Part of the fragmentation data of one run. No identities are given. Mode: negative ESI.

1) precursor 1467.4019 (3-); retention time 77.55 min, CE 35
strong (>30%): 1437.8844 1446.7841
medium (5-30%): 1442.6552 1436.6586 1427.9851 1432.0631 1965.3953 1943.3187 1295.4056 1828.7631

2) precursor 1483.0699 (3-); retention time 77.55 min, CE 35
strong (>30%): 1453.4252 862.2094 1930.8807
medium (5-30%): 1464.3646

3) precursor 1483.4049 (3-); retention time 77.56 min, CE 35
strong (>30%): 1053.0444 471.4253 1698.4165 1883.2312
medium (5-30%): 1306.1813 1464.9144 785.3710

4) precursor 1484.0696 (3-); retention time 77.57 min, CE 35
strong (>30%): 1320.1107 1989.9562 1463.9066 1959.7947 1968.2968
medium (5-30%): 1395.5989 1411.0704 1035.7024

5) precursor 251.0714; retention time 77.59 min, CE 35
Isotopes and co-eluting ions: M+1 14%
strong (>30%): 207.0855 223.0239 208.0826
medium (5-30%): 222.0717 209.1153 181.0190 169.1222 193.0436 149.0391 176.8266

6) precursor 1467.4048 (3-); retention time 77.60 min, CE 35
strong (>30%): 1437.8911 1442.5958
medium (5-30%): 1446.7814 1965.2975 1432.0238 1427.9808 1943.3810 1436.7084 1309.8833 1295.2151

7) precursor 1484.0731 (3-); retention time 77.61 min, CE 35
strong (>30%): 1454.7303 1343.3481
medium (5-30%): 1066.3733 1449.2252 1280.9451 1462.1365

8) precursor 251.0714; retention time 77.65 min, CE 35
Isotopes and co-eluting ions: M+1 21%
strong (>30%): 207.1922 223.2520 208.2237
medium (5-30%): 180.1848 209.2602 193.0901 179.1306 205.0276 224.1903 163.1751

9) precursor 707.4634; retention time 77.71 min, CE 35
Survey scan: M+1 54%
strong (>30%): 279.3044 277.3112
medium (5-30%): 445.2259 689.3753
weak (<5%): 673.1151 447.2153 663.2769 671.2617 429.4371 570.4026

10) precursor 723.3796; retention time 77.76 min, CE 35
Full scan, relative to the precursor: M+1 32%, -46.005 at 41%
strong (>30%): 677.2619
medium (5-30%): 676.5978 397.1443 678.9966 545.4827
weak (<5%): 704.5422 563.2248 470.7251 415.4009 348.6880

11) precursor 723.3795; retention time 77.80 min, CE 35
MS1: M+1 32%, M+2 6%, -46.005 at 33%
strong (>30%): 677.1125
medium (5-30%): 397.2462
weak (<5%): 705.1437 661.0113 679.1111 639.1279 677.7930

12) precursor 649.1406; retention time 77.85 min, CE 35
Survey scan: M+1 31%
strong (>30%): 605.2426
medium (5-30%): 631.3112
weak (<5%): 602.3320 603.1711 613.3845 587.7839 630.4882

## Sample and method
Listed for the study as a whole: Petroselinum crispum, blank sample
Instrument: LTQ-FT (Thermo Fisher Scientific)
Sample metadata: cultivar: Paramount; treatment: greenhouse grown; organism: Petroselinum crispum; tissue: shoot
Dataset: LC-MS analysis of parsley
Repository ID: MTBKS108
